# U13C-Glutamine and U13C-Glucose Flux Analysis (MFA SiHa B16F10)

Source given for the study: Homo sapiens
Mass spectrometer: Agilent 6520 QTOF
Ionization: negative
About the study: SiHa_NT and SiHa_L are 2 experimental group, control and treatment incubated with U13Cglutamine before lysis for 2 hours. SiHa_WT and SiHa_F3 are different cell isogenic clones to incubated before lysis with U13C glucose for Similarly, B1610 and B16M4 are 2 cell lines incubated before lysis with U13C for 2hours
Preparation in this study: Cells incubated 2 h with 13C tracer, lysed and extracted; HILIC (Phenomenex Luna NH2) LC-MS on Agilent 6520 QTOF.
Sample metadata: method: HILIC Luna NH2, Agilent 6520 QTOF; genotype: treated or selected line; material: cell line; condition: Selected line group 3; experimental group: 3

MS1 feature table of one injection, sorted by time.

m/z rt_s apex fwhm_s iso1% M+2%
154.085 951 1.1e3 15 - -
251.006 951 1.1e3 13 - -
233.012 952 2.1e3 18 - -
529.045 952 1.7e3 25 - -
219.063 952 1.6e3 8 - -
698.044 952 1.6e3 20 - -
144.066 952 1.4e3 17 - -
439.098 952 1.1e3 10 - -
772.108 952 1.0e3 14 - -
149.037 953 1.6e3 13 - -
152.986 953 1.2e3 13 - -
366.991 953 1.0e3 21 - -
365.975 954 2.9e3 20 - -
487.010 954 2.6e3 24 - -
750.130 954 1.9e3 22 33 -
387.963 954 1.0e3 11 - -
909.081 955 1.8e3 15 - -
519.111 955 1.4e3 22 - -
158.926 955 1.1e3 28 - -
518.114 956 2.3e3 26 - -
403.053 956 2.1e3 18 - -
538.985 956 1.8e3 20 - -
180.909 956 1.3e3 16 - -
502.990 957 3.2e3 23 - -
329.988 957 2.6e3 21 - -
925.056 957 1.8e3 15 27 -
674.054 957 1.3e3 26 - -
708.012 957 1.2e3 19 - -
310.093 957 1.0e3 9 - -
444.055 958 3.6e3 20 27 -
174.951 958 3.5e3 35 - -
523.011 958 3.4e3 16 - -
887.097 958 3.3e3 15 28 -
881.089 958 2.4e3 15 31 -
1098.129 958 1.2e3 11 32 -
1076.153 958 1.1e3 13 35 -
283.265 958 1.1e3 16 - -
496.976 958 1.1e3 21 - -
693.036 958 1.0e3 19 - -
903.072 959 2.8e3 14 22 -
156.942 959 1.5e3 16 - -
333.958 959 1.3e3 22 - -
200.949 959 1.3e3 16 - -
1098.138 959 1.2e3 12 - -
409.948 959 1.2e3 19 - -
729.999 959 1.0e3 18 - -
176.936 960 3.8e3 20 - -
465.027 960 3.7e3 24 18 -
843.135 960 3.2e3 13 33 -
316.972 960 3.1e3 33 - -
253.993 960 2.8e3 28 - -
349.973 960 2.0e3 20 - -
345.966 960 1.9e3 7 - -
460.033 960 1.6e3 20 - -
344.974 960 1.0e3 14 - -
309.980 961 1.6e3 19 - -
461.022 961 1.2e3 16 - -
367.947 962 3.3e3 23 - -
714.025 962 2.3e3 20 24 -
405.975 962 1.4e3 30 - -
656.086 962 1.0e3 12 - -
322.045 963 1.9e3 22 - -
269.978 963 1.6e3 19 - -
325.960 963 1.3e3 21 - -
941.030 963 1.0e3 19 - -
116.007 964 1.9e3 25 - -
846.147 964 1.0e3 13 - -
118.016 965 3.6e3 24 - -
353.066 965 1.2e3 17 - -
867.100 965 1.1e3 7 - -
315.969 966 1.9e3 33 - -
269.974 966 1.6e3 9 - -
235.992 967 2.7e3 27 - -
317.975 967 2.0e3 32 - -
518.962 967 1.4e3 24 - -
222.907 967 1.1e3 10 - -
137.027 968 3.4e3 29 - -
845.109 968 1.4e3 15 - -
138.990 968 1.3e3 15 - -
325.958 968 1.2e3 7 - -
839.090 969 3.0e3 14 29 18
237.993 969 2.9e3 29 - -
861.077 969 1.7e3 14 - -
73.026 969 1.3e3 21 - -
855.066 969 1.2e3 15 - -
844.104 969 1.1e3 6 - -
71.015 970 2.2e3 21 - -
877.044 970 1.2e3 15 - -
847.109 970 1.1e3 12 - -
344.027 971 2.6e3 26 - -
620.121 971 2.4e3 8 - -
536.066 971 2.3e3 22 - -
651.066 971 1.6e3 8 - -
826.069 971 1.6e3 12 - -
303.036 971 1.6e3 25 - -
193.048 971 1.3e3 8 - -
656.064 971 1.3e3 10 - -
241.001 971 1.1e3 7 - -
804.084 972 3.4e3 13 - -
239.998 972 3.3e3 29 - -
